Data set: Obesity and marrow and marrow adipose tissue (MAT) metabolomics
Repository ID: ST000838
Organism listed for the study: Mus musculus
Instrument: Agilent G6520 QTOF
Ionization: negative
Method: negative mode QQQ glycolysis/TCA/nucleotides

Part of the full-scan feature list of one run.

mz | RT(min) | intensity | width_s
419.222 | 21.82 | 4.3e2 | 15
345.091 | 21.85 | 6.8e2 | 58
367.888 | 21.85 | 5.7e2 | 100
368.882 | 21.85 | 4.7e2 | 14
281.251 | 21.87 | 7.5e2 | 9
505.275 | 21.87 | 4.7e2 | 9
440.873 | 21.89 | 5.7e2 | 51
532.315 | 21.89 | 4.7e2 | 8
472.249 | 21.89 | 4.7e2 | 19
408.284 | 21.89 | 3.5e2 | 7
354.854 | 21.89 | 3.0e2 | 15
199.806 | 21.90 | 5.3e2 | 13
156.944 | 21.90 | 5.1e2 | 22
502.269 | 21.92 | 4.7e2 | 17
194.906 | 21.92 | 3.6e2 | 10
136.937 | 21.94 | 6.4e2 | 19
279.234 | 21.94 | 5.5e2 | 34
477.261 | 21.94 | 5.3e2 | 7
446.235 | 21.94 | 5.2e2 | 10
211.929 | 21.94 | 4.1e2 | 8
464.264 | 21.94 | 4.1e2 | 12
449.290 | 21.94 | 3.6e2 | 13
485.271 | 21.94 | 3.2e2 | 17
344.000 | 21.95 | 8.3e2 | 31
291.091 | 21.95 | 3.6e2 | 9
402.998 | 21.97 | 4.0e2 | 15
119.034 | 21.97 | 3.3e2 | 10
257.929 | 21.99 | 7.1e2 | 13
397.868 | 22.00 | 7.7e2 | 38
434.299 | 22.00 | 4.0e2 | 11
475.843 | 22.00 | 3.8e2 | 16
253.021 | 22.02 | 3.8e2 | 26
536.811 | 22.02 | 3.5e2 | 8
472.257 | 22.04 | 3.9e2 | 5
332.917 | 22.04 | 3.1e2 | 6
513.296 | 22.05 | 6.3e2 | 74
313.912 | 22.05 | 5.1e2 | 13
276.932 | 22.07 | 4.3e2 | 16
155.947 | 22.07 | 4.1e2 | 9
314.906 | 22.09 | 8.6e2 | 59
671.334 | 22.10 | 4.2e2 | 8
309.099 | 22.10 | 3.5e2 | 6
197.038 | 22.12 | 5.7e2 | 9
270.903 | 22.12 | 3.7e2 | 8
530.317 | 22.15 | 6.0e2 | 8
473.265 | 22.15 | 5.6e2 | 7
446.236 | 22.15 | 5.2e2 | 18
637.347 | 22.15 | 3.0e2 | 9
313.905 | 22.17 | 5.9e2 | 12
502.271 | 22.19 | 4.3e2 | 4
445.242 | 22.19 | 3.7e2 | 10
419.222 | 22.19 | 3.6e2 | 7
491.262 | 22.20 | 3.9e2 | 7
164.836 | 22.22 | 8.1e2 | 22
338.898 | 22.22 | 7.8e2 | 67
128.037 | 22.24 | 7.4e2 | 8
477.266 | 22.24 | 5.1e2 | 20
284.269 | 22.25 | 5.6e2 | 21
477.261 | 22.25 | 4.8e2 | 11
532.321 | 22.25 | 3.4e2 | 10
418.226 | 22.27 | 6.2e2 | 21
155.946 | 22.27 | 5.3e2 | 11
502.257 | 22.27 | 3.8e2 | 5
408.279 | 22.27 | 3.0e2 | 7
260.923 | 22.29 | 3.1e2 | 9
235.925 | 22.30 | 5.8e2 | 12
419.216 | 22.30 | 5.2e2 | 25
289.911 | 22.32 | 8.2e2 | 8
637.331 | 22.32 | 3.9e2 | 17
339.029 | 22.34 | 5.0e2 | 17
472.249 | 22.34 | 4.4e2 | 17
444.870 | 22.34 | 4.1e2 | 23
130.993 | 22.34 | 4.1e2 | 15
515.288 | 22.35 | 8.2e2 | 25
430.840 | 22.35 | 4.7e2 | 10
546.319 | 22.35 | 3.7e2 | 9
490.287 | 22.39 | 5.6e2 | 6
449.290 | 22.39 | 4.7e2 | 23
260.918 | 22.39 | 3.5e2 | 11
256.238 | 22.40 | 5.7e2 | 44
517.283 | 22.40 | 4.8e2 | 14
473.270 | 22.42 | 5.5e2 | 22
368.881 | 22.42 | 5.1e2 | 7
477.269 | 22.42 | 4.6e2 | 12
197.040 | 22.44 | 5.0e2 | 12
233.061 | 22.44 | 4.3e2 | 17
529.291 | 22.47 | 6.2e2 | 30
214.912 | 22.47 | 3.1e2 | 16
348.877 | 22.50 | 6.7e2 | 20
176.045 | 22.50 | 4.3e2 | 13
578.817 | 22.52 | 4.4e2 | 18
446.239 | 22.53 | 6.2e2 | 10
398.869 | 22.53 | 5.9e2 | 27
313.911 | 22.53 | 4.8e2 | 12
418.230 | 22.53 | 3.9e2 | 27
249.976 | 22.55 | 5.9e2 | 15
367.887 | 22.55 | 5.7e2 | 35
517.282 | 22.55 | 5.6e2 | 12
309.101 | 22.55 | 3.8e2 | 17
199.803 | 22.57 | 3.7e2 | 6
